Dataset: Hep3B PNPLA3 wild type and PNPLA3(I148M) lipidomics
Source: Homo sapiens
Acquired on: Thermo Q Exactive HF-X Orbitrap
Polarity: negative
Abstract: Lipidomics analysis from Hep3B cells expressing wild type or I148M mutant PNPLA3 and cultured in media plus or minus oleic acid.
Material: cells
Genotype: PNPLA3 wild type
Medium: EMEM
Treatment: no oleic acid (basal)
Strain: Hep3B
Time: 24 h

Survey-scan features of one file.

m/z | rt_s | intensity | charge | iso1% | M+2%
802.6167 | 765 | 5.2e5 | - | - | -
818.5710 | 766 | 1.3e6 | 1 | 57 | -
770.5718 | 766 | 1.2e6 | - | - | -
231.9314 | 767 | 9.5e5 | - | - | -
235.9258 | 767 | 8.8e5 | - | - | -
249.9780 | 767 | 3.6e5 | - | - | -
863.5663 | 768 | 4.2e6 | 1 | 51 | 15
812.5452 | 768 | 1.2e6 | 1 | 49 | -
801.6144 | 768 | 1.0e6 | - | - | -
716.4503 | 768 | 4.5e5 | - | - | -
584.5267 | 768 | 4.2e5 | 1 | 57 | -
882.6138 | 769 | 5.9e5 | 1 | 24 | -
716.5244 | 770 | 6.7e7 | 1 | 44 | 12
1502.1170 | 770 | 1.8e6 | 1 | 85 | 42
1476.1006 | 770 | 1.4e6 | 1 | 77 | 45
784.5124 | 770 | 1.4e6 | 1 | 53 | 14
1434.0543 | 770 | 4.7e5 | 1 | 66 | -
748.5290 | 770 | 4.2e5 | - | - | -
880.6078 | 770 | 2.7e6 | - | - | -
792.5784 | 770 | 7.8e5 | 1 | 46 | -
1460.0701 | 770 | 7.3e5 | 1 | 86 | 48
1528.1291 | 771 | 7.8e5 | 1 | 79 | 49
881.6114 | 773 | 1.5e6 | - | - | -
901.5817 | 773 | 1.0e6 | 1 | 71 | 26
742.5402 | 774 | 7.5e7 | 1 | 45 | 12
1486.0847 | 774 | 5.8e5 | 1 | 92 | 48
810.5278 | 775 | 1.8e6 | 1 | 52 | -
854.5922 | 777 | 2.1e7 | 1 | 52 | -
922.5799 | 777 | 5.4e5 | 1 | 57 | -
1510.0857 | 778 | 8.7e5 | 1 | 83 | 42
862.5606 | 778 | 3.8e5 | - | - | -
1552.1326 | 779 | 8.7e5 | 1 | 81 | 48
581.5268 | 779 | 7.4e5 | 1 | 37 | -
1027.8663 | 780 | 3.9e6 | 1 | 74 | 28
1095.8530 | 780 | 6.6e5 | 1 | 75 | 32
1484.0684 | 780 | 3.6e5 | 1 | 89 | -
766.6043 | 781 | 1.4e6 | - | - | -
1526.1166 | 781 | 1.2e6 | 1 | 91 | -
749.5342 | 782 | 9.1e5 | 1 | 50 | -
746.6142 | 782 | 8.0e5 | 1 | 33 | -
1576.1306 | 782 | 7.6e5 | 1 | 89 | 61
766.5401 | 783 | 2.7e8 | 1 | 48 | 13
1534.0851 | 783 | 7.4e6 | 1 | 93 | 51
1007.8983 | 783 | 1.1e6 | 1 | 78 | 34
729.6164 | 783 | 1.0e6 | - | - | -
766.1665 | 783 | 8.0e5 | 2 | 47 | -
214.4817 | 783 | 4.2e5 | - | - | -
761.3874 | 783 | 3.7e5 | - | - | -
788.5453 | 784 | 1.3e7 | 1 | 47 | 13
834.5276 | 784 | 5.9e6 | 1 | 44 | 14
889.5824 | 784 | 2.0e6 | 1 | 53 | 18
766.9298 | 784 | 9.6e5 | 1 | 41 | -
896.4973 | 784 | 8.5e5 | 1 | 60 | -
760.3971 | 784 | 8.0e5 | - | - | -
772.7578 | 784 | 7.7e5 | - | - | -
915.5949 | 784 | 5.8e5 | 1 | 58 | -
767.9315 | 784 | 4.8e5 | - | - | -
880.5255 | 784 | 4.1e5 | 1 | 71 | -
773.7733 | 784 | 4.0e5 | - | - | -
850.5010 | 784 | 3.9e5 | - | - | -
902.5162 | 784 | 3.9e5 | 1 | 49 | -
214.4856 | 784 | 3.8e5 | - | - | -
775.5504 | 784 | 2.2e6 | 1 | 59 | 20
725.6420 | 784 | 9.4e5 | 1 | 47 | -
1556.0771 | 784 | 8.8e5 | 1 | 109 | 60
596.5260 | 784 | 6.9e5 | 1 | 27 | -
913.5825 | 784 | 3.8e5 | 1 | 49 | -
766.1244 | 784 | 3.7e5 | - | - | -
730.6195 | 785 | 6.1e5 | - | - | -
1560.1001 | 786 | 4.9e5 | 1 | 90 | 60
584.5253 | 786 | 4.7e5 | 1 | 43 | -
792.5537 | 788 | 1.7e7 | 1 | 51 | 15
860.5421 | 788 | 5.4e5 | 1 | 57 | -
826.5615 | 788 | 4.9e5 | 1 | 56 | -
872.5643 | 793 | 6.2e5 | - | - | -
899.5837 | 793 | 4.9e5 | - | - | -
863.5659 | 796 | 8.3e5 | - | - | -
742.5404 | 797 | 3.6e7 | 1 | 45 | 12
810.5280 | 797 | 1.6e6 | 1 | 48 | -
898.5801 | 797 | 9.3e5 | - | - | -
1379.8421 | 797 | 3.6e5 | 1 | 76 | 35
814.5608 | 797 | 7.1e5 | 1 | 49 | -
1192.7576 | 799 | 4.1e5 | 1 | 79 | 41
889.5821 | 803 | 7.3e6 | 1 | 52 | 17
813.5981 | 804 | 1.5e6 | - | - | -
797.6039 | 804 | 7.8e5 | - | - | -
1277.8100 | 804 | 7.5e5 | 1 | 76 | 30
793.6299 | 804 | 6.2e5 | 1 | 50 | 13
774.5454 | 805 | 3.0e6 | 1 | 52 | -
754.5401 | 805 | 1.8e6 | 1 | 47 | -
789.6138 | 809 | 3.5e5 | 1 | 57 | 16
780.5563 | 810 | 1.2e6 | 1 | 46 | 15
1353.8263 | 810 | 3.7e5 | 1 | 82 | 30
792.5788 | 813 | 1.9e6 | 1 | 47 | -
1124.7320 | 813 | 4.7e5 | 1 | 61 | 25
762.5671 | 816 | 3.8e5 | 1 | 41 | -
915.5980 | 818 | 6.7e5 | 1 | 52 | 17
844.6084 | 819 | 2.9e6 | 1 | 53 | 16
756.5559 | 819 | 2.8e6 | 1 | 50 | 15
886.5816 | 819 | 4.0e5 | 1 | 53 | -
818.5937 | 820 | 6.8e6 | 1 | 51 | -
792.5535 | 820 | 5.2e6 | 1 | 54 | 29
700.5295 | 820 | 6.6e5 | 1 | 42 | 13
788.5832 | 821 | 4.1e5 | 1 | 44 | -
768.5559 | 822 | 1.9e7 | 1 | 48 | 13
856.6081 | 822 | 4.7e6 | 1 | 54 | 16
882.6236 | 822 | 1.1e6 | 1 | 50 | -
836.5431 | 822 | 1.0e6 | 1 | 53 | -
1176.7633 | 822 | 4.6e5 | 1 | 66 | 26
730.5403 | 823 | 5.8e6 | 1 | 43 | 11
820.5997 | 823 | 1.0e6 | - | - | -
726.5456 | 823 | 4.7e5 | 1 | 48 | 13
750.5454 | 830 | 2.9e6 | 1 | 44 | 13
888.6252 | 832 | 4.7e5 | 1 | 52 | 25
780.5559 | 833 | 2.7e6 | 1 | 49 | 20
1150.7474 | 834 | 5.4e5 | 1 | 77 | 26
840.5761 | 834 | 3.7e5 | 1 | 52 | -
610.5420 | 836 | 3.3e6 | 1 | 42 | 9
678.5297 | 836 | 2.5e6 | 1 | 42 | 10
776.5614 | 836 | 5.8e5 | 1 | 47 | -
790.5975 | 839 | 9.5e5 | - | - | -
248.9604 | 841 | 3.8e6 | - | - | -
1235.7998 | 843 | 3.9e5 | 1 | 58 | 26
226.9783 | 843 | 4.5e5 | - | - | -
791.6007 | 843 | 4.4e5 | - | - | -
794.5715 | 848 | 8.2e6 | 1 | 50 | 14
862.5592 | 849 | 4.7e5 | 1 | 57 | 20
844.5895 | 850 | 1.0e6 | 1 | 55 | 20
768.5559 | 852 | 1.9e7 | 1 | 48 | -
836.5429 | 852 | 1.2e6 | 1 | 44 | -
904.5311 | 852 | 3.7e5 | 1 | 42 | -
813.5982 | 853 | 1.8e6 | 1 | 52 | 14
1397.8523 | 853 | 9.8e5 | 1 | 78 | 35
793.6301 | 853 | 6.6e5 | 1 | 46 | -
798.6072 | 853 | 4.5e5 | - | - | -
829.6450 | 855 | 3.4e6 | 1 | 49 | 16
704.5452 | 855 | 7.6e5 | 1 | 44 | 14
636.5579 | 856 | 1.0e6 | 1 | 43 | 10
844.6093 | 856 | 5.1e5 | 1 | 48 | -
756.5554 | 857 | 1.1e6 | 1 | 50 | 14
803.6294 | 859 | 3.4e6 | 1 | 49 | 14
908.6394 | 859 | 4.6e5 | - | - | -
818.5683 | 860 | 7.9e5 | 1 | 61 | -
820.5870 | 860 | 3.5e6 | 1 | 50 | -
874.5792 | 862 | 6.5e5 | 1 | 59 | 16
926.6111 | 862 | 5.8e5 | 1 | 50 | -
800.6270 | 862 | 4.6e5 | 1 | 52 | -
806.5927 | 863 | 1.3e7 | 1 | 47 | 13
718.5401 | 863 | 2.3e6 | 1 | 40 | 12
858.6236 | 864 | 1.0e7 | 1 | 50 | 17
838.5587 | 864 | 5.0e5 | 1 | 54 | -
770.5713 | 865 | 1.1e7 | 1 | 47 | 16
855.6603 | 865 | 8.5e6 | 1 | 57 | 16
900.5955 | 865 | 1.7e6 | - | - | -
888.6248 | 866 | 5.7e5 | 1 | 60 | 19
923.6478 | 866 | 4.9e5 | 1 | 53 | -
832.6084 | 868 | 3.5e7 | 1 | 50 | 14
901.5987 | 868 | 8.9e5 | 1 | 33 | -
744.5558 | 869 | 5.4e7 | 1 | 46 | 12
812.5432 | 869 | 2.4e6 | 1 | 47 | 12
1532.1632 | 869 | 6.3e5 | 1 | 93 | 44
852.6579 | 869 | 4.6e5 | 1 | 64 | -
1490.1156 | 869 | 4.2e5 | 1 | 82 | 47
874.5137 | 869 | 4.1e5 | 1 | 57 | -
880.5306 | 869 | 4.1e5 | 1 | 50 | 21
609.5579 | 871 | 1.0e6 | 1 | 41 | -
917.6144 | 871 | 4.8e5 | 1 | 43 | -
1381.8573 | 872 | 1.5e6 | 1 | 70 | 37
820.5870 | 873 | 3.7e6 | 1 | 59 | 16
782.5713 | 873 | 1.1e6 | 1 | 53 | 15
1194.7736 | 876 | 2.3e6 | 1 | 68 | 31
846.6006 | 878 | 5.3e5 | 1 | 53 | 13
677.5455 | 881 | 7.8e5 | - | - | -
816.5766 | 882 | 5.7e5 | 1 | 55 | -
794.5716 | 884 | 4.0e6 | 1 | 54 | 30
829.6452 | 884 | 3.6e6 | 1 | 53 | 17
826.6422 | 884 | 5.0e5 | 1 | 48 | 15
1355.8420 | 885 | 1.3e6 | 1 | 75 | 31
882.6240 | 885 | 3.6e5 | - | - | -
884.6390 | 887 | 4.6e5 | 1 | 50 | 15
1032.7216 | 888 | 5.7e5 | 1 | 56 | 30
842.5921 | 891 | 4.8e5 | 1 | 60 | -
1178.7789 | 897 | 3.2e6 | 1 | 70 | 27
1246.7660 | 897 | 3.7e5 | 1 | 71 | 28
770.5716 | 903 | 4.6e6 | 1 | 50 | 13
843.6607 | 904 | 2.7e6 | 1 | 55 | 15
802.5769 | 905 | 1.3e6 | 1 | 52 | -
1381.8577 | 905 | 4.4e5 | 1 | 85 | 38
1279.8259 | 908 | 8.1e5 | 1 | 76 | 37
1194.7745 | 908 | 3.6e5 | 1 | 62 | 28
1220.7500 | 910 | 3.6e5 | 1 | 66 | 26
1152.7632 | 911 | 2.5e6 | 1 | 70 | 28
639.5211 | 911 | 6.3e5 | 1 | 40 | 10
293.1761 | 911 | 4.2e5 | 1 | 20 | -
248.9604 | 912 | 9.3e6 | 1 | 5 | 1
384.9355 | 912 | 4.0e5 | 1 | 7 | -
665.5370 | 912 | 3.9e5 | 1 | 45 | 11
228.9056 | 913 | 4.0e5 | - | - | -
796.5873 | 917 | 1.2e6 | - | - | -
758.5714 | 917 | 5.2e5 | 1 | 47 | 16
